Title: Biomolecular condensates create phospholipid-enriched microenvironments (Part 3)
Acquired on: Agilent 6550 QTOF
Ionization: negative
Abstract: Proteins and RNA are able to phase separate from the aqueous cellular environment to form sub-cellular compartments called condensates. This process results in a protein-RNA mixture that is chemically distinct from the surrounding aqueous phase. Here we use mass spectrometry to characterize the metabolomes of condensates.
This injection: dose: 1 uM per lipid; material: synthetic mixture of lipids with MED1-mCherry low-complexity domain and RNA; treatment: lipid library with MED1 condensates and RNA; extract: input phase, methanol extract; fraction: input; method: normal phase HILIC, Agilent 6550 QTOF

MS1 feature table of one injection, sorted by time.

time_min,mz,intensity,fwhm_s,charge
22.97,330.919,2.2e4,90,-
22.97,378.943,1.6e4,35,-
22.97,346.935,1.5e4,23,-
22.99,320.118,2.9e4,142,-
22.99,303.187,1.9e4,29,-
22.99,601.871,1.8e4,41,-
22.99,324.189,1.4e4,23,-
23.00,271.940,3.6e4,183,-
23.00,212.971,3.2e4,401,-
23.00,363.933,2.3e4,71,-
23.00,796.802,1.7e4,34,-
23.00,455.889,1.6e4,29,-
23.02,274.934,2.7e4,120,-
23.02,407.940,2.0e4,46,-
23.02,294.890,1.7e4,47,-
23.04,301.932,3.3e4,146,-
23.04,691.830,3.2e4,109,-
23.04,198.955,3.2e4,377,-
23.04,396.919,3.1e4,111,-
23.04,602.868,2.5e4,64,-
23.04,381.977,1.8e4,37,-
23.04,405.903,1.4e4,15,-
23.07,500.887,1.6e4,35,-
23.09,405.158,3.8e4,179,-
23.09,424.912,2.3e4,78,-
23.09,563.857,1.6e4,37,-
23.10,497.898,3.3e4,106,-
23.10,315.948,2.6e4,150,-
23.10,423.916,1.5e4,38,-
23.12,285.987,2.8e4,127,-
23.15,586.859,2.5e4,79,-
23.15,303.928,2.0e4,76,-
23.15,406.902,1.9e4,46,-
23.15,419.174,1.5e4,37,-
23.17,330.960,1.5e4,7,-
23.27,486.053,1.8e4,68,-
23.30,488.052,1.8e4,81,-
23.35,313.055,1.9e4,25,-
23.35,275.165,1.7e4,60,-
23.38,303.189,2.5e4,20,-
23.58,261.109,2.9e4,143,-
23.58,303.193,2.7e4,24,-
23.68,121.031,1.8e4,68,-
23.88,612.208,2.3e4,71,-
24.06,123.012,1.6e4,38,-
24.11,274.076,1.4e4,13,-
24.14,145.039,2.4e4,71,-
24.16,76.970,1.5e4,17,-
24.23,261.073,1.4e4,19,-
24.28,137.992,1.5e4,94,-
24.38,274.076,1.4e4,7,-
24.69,247.094,3.9e4,99,-
24.69,244.984,1.4e4,13,-
24.77,373.009,1.7e4,77,-
24.84,262.068,2.4e4,103,-
24.95,200.990,1.5e4,7,-
25.14,167.019,1.4e4,51,-
25.20,123.012,1.1e4,13,-
25.22,120.977,1.1e4,31,-
25.30,152.007,1.7e4,90,-
25.32,156.003,9.8e3,20,-
25.34,335.047,2.9e4,99,-
25.35,134.993,1.0e4,23,-
25.38,349.062,2.0e4,53,-
25.42,300.986,8.4e3,22,-
25.45,405.024,2.5e4,72,-
25.45,357.028,1.3e4,33,-
25.47,270.995,8.8e3,21,-
25.52,164.985,3.5e4,52,-
25.52,193.015,1.4e4,16,-
25.52,157.090,7.2e3,9,-
25.53,123.012,7.3e3,12,-
25.55,163.988,1.9e4,42,-
25.55,166.982,7.0e3,19,-
25.60,663.135,8.9e3,17,-
25.60,685.116,6.8e3,10,-
25.62,61.017,1.4e4,101,-
25.62,210.988,8.3e3,22,-
25.62,311.969,4.8e3,10,-
25.63,179.000,3.1e4,53,-
25.63,130.994,1.1e4,17,-
25.63,207.000,6.3e3,26,-
25.65,641.153,1.1e4,23,-
25.65,270.000,5.3e3,7,-
25.67,209.992,7.6e3,22,-
25.67,326.028,5.0e3,9,-
25.67,298.006,4.8e3,4,-
25.67,274.074,3.7e3,7,-
25.68,295.012,1.2e4,21,-
25.68,213.037,6.6e3,31,-
25.68,143.021,5.7e3,16,-
25.68,417.072,5.1e3,21,-
25.68,283.264,4.7e3,22,-
25.68,236.106,4.5e3,6,-
25.70,207.995,1.6e4,28,-
25.70,178.004,1.4e4,41,-
25.70,627.137,8.5e3,19,-
25.70,281.158,6.7e3,13,-
25.71,297.006,2.2e4,23,1
25.71,296.009,2.2e4,21,-
25.71,339.018,7.5e3,18,-
25.71,295.180,5.5e3,15,-
25.71,336.021,4.2e3,11,-
25.71,197.021,4.1e3,14,-
25.73,252.998,2.2e4,30,-
25.73,353.033,9.3e3,22,-
25.73,254.994,7.7e3,22,-
25.73,253.999,6.6e3,21,-
25.73,352.034,5.0e3,10,-
25.73,294.014,5.0e3,14,-
25.73,369.993,3.8e3,7,-
25.73,279.124,3.3e3,7,-
25.75,266.017,3.1e4,22,-
25.75,208.992,2.2e4,36,-
25.75,222.011,1.6e4,33,-
25.75,225.003,8.0e3,42,-
25.75,127.002,7.0e3,30,-
25.75,278.996,3.9e3,11,-
25.75,287.018,3.7e3,7,-
25.75,285.013,3.4e3,5,-
25.77,252.003,2.1e4,25,-
25.77,223.010,2.0e4,33,-
25.77,354.031,1.4e4,19,-
25.77,355.027,1.1e4,23,-
25.77,145.045,1.1e4,14,-
25.77,268.013,8.2e3,25,-
25.77,224.008,7.3e3,21,-
25.77,269.007,7.0e3,23,-
25.77,312.021,6.4e3,28,-
25.77,277.999,5.3e3,17,-
25.77,665.093,5.1e3,14,-
25.77,440.994,3.5e3,13,-
25.78,267.014,3.6e4,21,-
25.78,309.027,2.1e4,20,-
25.78,235.041,1.1e4,14,-
25.78,251.007,8.6e3,20,-
25.78,308.037,6.3e3,7,-
25.78,463.181,5.5e3,17,-
25.78,281.034,5.0e3,14,-
25.78,280.039,4.7e3,13,-
25.78,352.031,3.6e3,12,-
25.80,365.034,8.9e3,31,-
25.80,679.108,5.8e3,16,-
25.80,293.013,5.6e3,9,-
25.80,271.029,4.1e3,8,-
25.80,701.090,3.8e3,10,-
25.82,233.043,2.7e4,21,-
25.82,215.042,7.2e3,9,-
25.82,118.035,6.0e3,22,-
25.82,278.033,5.2e3,9,-
25.82,204.032,3.7e3,6,-
25.82,206.049,3.7e3,9,-
25.82,280.983,3.6e3,15,-
25.82,633.187,3.6e3,14,-
25.82,102.006,3.4e3,5,-
25.82,211.168,3.4e3,8,-
25.83,265.028,1.5e4,22,-
25.83,343.005,5.5e3,15,-
25.83,350.052,3.7e3,6,-
25.83,225.184,2.9e3,7,-
25.83,359.169,2.9e3,8,-
25.85,279.040,4.7e3,6,-
25.85,658.129,3.6e3,8,-
25.85,644.114,3.0e3,5,-
25.86,163.040,1.3e4,115,-
25.86,179.013,9.5e3,20,-
25.86,162.043,9.4e3,54,-
25.86,703.049,3.7e3,10,-
25.88,164.041,1.5e4,88,-
25.88,717.064,4.9e3,10,-
25.88,443.189,4.3e3,11,-
25.88,671.141,4.2e3,11,-
25.88,484.203,3.8e3,10,-
25.90,191.034,1.2e4,17,-
25.90,695.082,7.9e3,13,-
25.90,225.078,5.2e3,16,-
25.90,346.169,4.5e3,12,-
25.90,288.034,4.2e3,10,-
25.90,284.081,4.0e3,6,-
25.90,248.037,3.9e3,9,-
25.90,221.154,3.6e3,11,-
25.90,144.033,3.2e3,8,-
25.91,103.024,1.9e4,33,-
25.91,42.002,1.6e4,150,-
25.91,485.200,5.8e3,14,-
25.91,719.025,4.8e3,7,-
25.93,279.160,1.2e4,87,-
25.93,436.979,9.6e3,12,1
25.93,388.980,7.9e3,12,-
25.93,356.171,6.1e3,21,-
25.93,733.038,5.3e3,11,-
25.93,213.076,4.6e3,16,-
25.93,770.995,4.0e3,5,-
25.93,196.986,3.9e3,6,-
25.93,191.070,3.7e3,6,-
25.93,229.083,3.5e3,7,-
25.93,205.049,3.4e3,13,-
25.93,243.124,3.1e3,4,-
25.93,130.059,2.9e3,6,-
25.95,325.166,1.9e4,22,-
